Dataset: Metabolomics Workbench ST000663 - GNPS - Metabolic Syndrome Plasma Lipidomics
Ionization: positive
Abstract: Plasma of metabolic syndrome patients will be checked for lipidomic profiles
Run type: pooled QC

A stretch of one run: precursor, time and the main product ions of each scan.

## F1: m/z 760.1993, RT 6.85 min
184.0732   44
223.0638   10
267.0006   6
281.0518   13
285.0002   2
297.0858   6
299.0615   5
341.0208   5
355.0710   53
371.1025   57
373.0862   3
429.0860   18
445.1093   3
447.0891   4
760.1984   100

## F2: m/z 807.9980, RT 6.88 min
184.0729   58
185.0764   5
786.5992   95
787.6016   100
788.6087   6

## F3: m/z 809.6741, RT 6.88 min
184.0725   100
604.5350   10
625.5197   6
626.5190   25
749.5042   7
750.5095   34
786.6056   22
787.5964   7
789.6039   5
791.6434   5

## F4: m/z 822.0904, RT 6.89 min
166.0562   4
184.0732   100
185.0767   5
750.4938   14
773.5021   14
774.5201   14
786.6143   23
787.5844   35
789.6254   9
790.5994   14
809.5891   14
810.5886   83
811.5848   21

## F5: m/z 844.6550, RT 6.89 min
184.0728   12
786.5991   100
844.6492   18

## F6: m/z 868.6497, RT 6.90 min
184.0737   15
810.6001   100
868.6548   21

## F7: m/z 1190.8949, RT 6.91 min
184.0721   8
625.5233   5
749.5011   4
774.5964   5
786.5978   94
787.6020   39
808.5796   99
809.5818   53
810.5833   7
1190.8810   100

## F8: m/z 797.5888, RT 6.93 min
184.0733   58
185.0741   6
625.5175   12
749.5109   18
786.6014   100
787.5806   8
787.6093   9
788.6090   16
789.6188   15
790.6205   7

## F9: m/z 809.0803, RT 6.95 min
146.9814   10
184.0731   11
603.5348   22
625.5129   98
749.5067   100
786.5980   8
787.6071   10

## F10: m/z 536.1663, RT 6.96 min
147.0660   6
149.0435   8
207.0311   3
221.0889   4
265.0171   4
281.0527   64
299.0583   18
326.9696   6
341.0234   12
415.0345   22
503.1072   36
519.1336   29
536.1637   100

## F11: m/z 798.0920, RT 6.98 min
184.0736   100
185.0764   8
502.3207   6
625.5213   4
739.6215   7
786.6021   35
787.5986   18
798.0992   5

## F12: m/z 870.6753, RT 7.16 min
184.0740   16
812.6146   100

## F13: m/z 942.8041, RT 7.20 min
264.2691   12
516.5132   10
534.5250   100
552.5339   48

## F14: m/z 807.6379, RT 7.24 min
184.0699   1
579.5428   1
624.5658   18
720.5458   2
748.5571   21
807.6293   100

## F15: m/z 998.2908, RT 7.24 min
221.0836   5
223.0631   7
266.9983   6
281.0511   21
297.0816   8
299.0605   7
341.0174   21
355.0693   57
359.0278   7
371.1006   78
415.0362   6
429.0873   61
445.1187   62
503.1065   38
519.1376   14
593.1566   3
725.1602   4
741.1943   4
947.2161   4
963.2482   48
995.0628   4
998.2825   100

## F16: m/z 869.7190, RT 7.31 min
184.0726   17
810.5473   4
811.6223   5
811.6651   100

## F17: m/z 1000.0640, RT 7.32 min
266.9994   11
281.0520   29
282.0522   9
297.0811   9
299.0664   10
341.0178   26
342.0173   14
343.0146   14
355.0705   100
356.0726   42
357.0661   40
359.0326   9
371.1016   94
372.1019   50
373.0995   44
429.0869   66
430.0902   38
431.0865   41
445.1174   50
446.1218   34
447.1207   41
503.1083   17
504.1061   17
505.1064   24
519.1382   9
520.1411   9
521.1341   10
965.2467   99

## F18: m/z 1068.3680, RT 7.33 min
88.1127   25
371.0921   3
742.5359   5
788.6303   6
789.6087   5
810.5886   3
1033.2483   3
1033.2905   42
1033.3384   6
1068.3806   100

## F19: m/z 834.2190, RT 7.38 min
223.0631   4
266.9988   4
281.0506   8
297.0825   3
299.0611   2
341.0174   10
355.0692   33
359.0288   2
371.1008   33
429.0883   16
445.1198   22
447.0984   2
503.1085   2
519.1390   2
650.5831   6
774.5776   7
834.2170   100

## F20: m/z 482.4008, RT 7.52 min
133.0883   13
283.1813   100
379.9775   7
482.3939   18

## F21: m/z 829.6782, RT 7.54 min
184.0732   22
341.0210   6
342.0270   2
429.0848   3
430.0836   7
430.1047   2
811.6496   7
821.6315   2
829.6733   100

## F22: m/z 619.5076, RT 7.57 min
297.1477   20
563.4260   5
619.5071   100

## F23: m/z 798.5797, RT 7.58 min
113.1324   4
149.0223   32
167.0329   21
184.0710   31
391.2857   100
408.3134   5

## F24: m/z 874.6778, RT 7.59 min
184.0747   18
441.2876   7
787.6229   10
874.6674   100

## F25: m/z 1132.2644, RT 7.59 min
223.0618   3
281.0482   3
341.0196   2
355.0718   18
371.1016   8
400.9860   4
415.0302   2
429.0888   13
445.1174   7
474.9993   3
489.0547   6
503.1029   4
503.1223   3
537.3944   2
538.3951   2
563.0789   4
577.1227   2
579.1048   5
637.0874   7
653.1027   8
653.1401   1
727.1475   7
727.1742   2
1097.2253   18
1132.2784   100

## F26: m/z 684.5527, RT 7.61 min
81.0731   4
161.1324   4
195.1309   9
221.0861   7
311.2358   37
337.2873   9
339.2832   45
339.2992   20
341.0196   9
355.0723   6
361.2730   3
385.2829   13
649.5248   73
667.5062   12
667.5341   43
684.5462   100

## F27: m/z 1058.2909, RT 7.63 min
222.0861   1
281.0558   8
299.0644   3
341.0261   3
355.0690   18
371.1024   9
400.9786   1
415.0344   8
429.0783   2
429.0960   8
445.0987   2
445.1165   2
445.1416   1
475.0063   2
489.0526   3
503.1084   12
563.0830   5
615.4935   2
653.0994   2
785.1429   4
801.1826   1
830.4936   12
1007.2003   2
1014.6694   3
1023.2358   2
1058.2815   100

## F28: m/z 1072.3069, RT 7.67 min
221.0844   4
223.0638   4
266.9995   4
281.0519   15
297.0831   5
299.0621   5
341.0190   14
355.0704   47
359.0285   4
371.1016   56
415.0367   4
429.0888   41
445.1206   46
503.1077   24
519.1387   11
577.1256   7
799.1823   3
815.2139   3
1021.2370   4
1037.2692   42
1068.8523   3
1072.3038   100

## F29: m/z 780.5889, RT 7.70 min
389.3034   78
389.3399   17
392.2961   17
780.5842   100

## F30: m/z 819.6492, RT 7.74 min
184.0764   54
586.5820   22
589.4293   22
630.6255   12
636.6241   35
760.6136   100
760.6347   13
760.6503   32
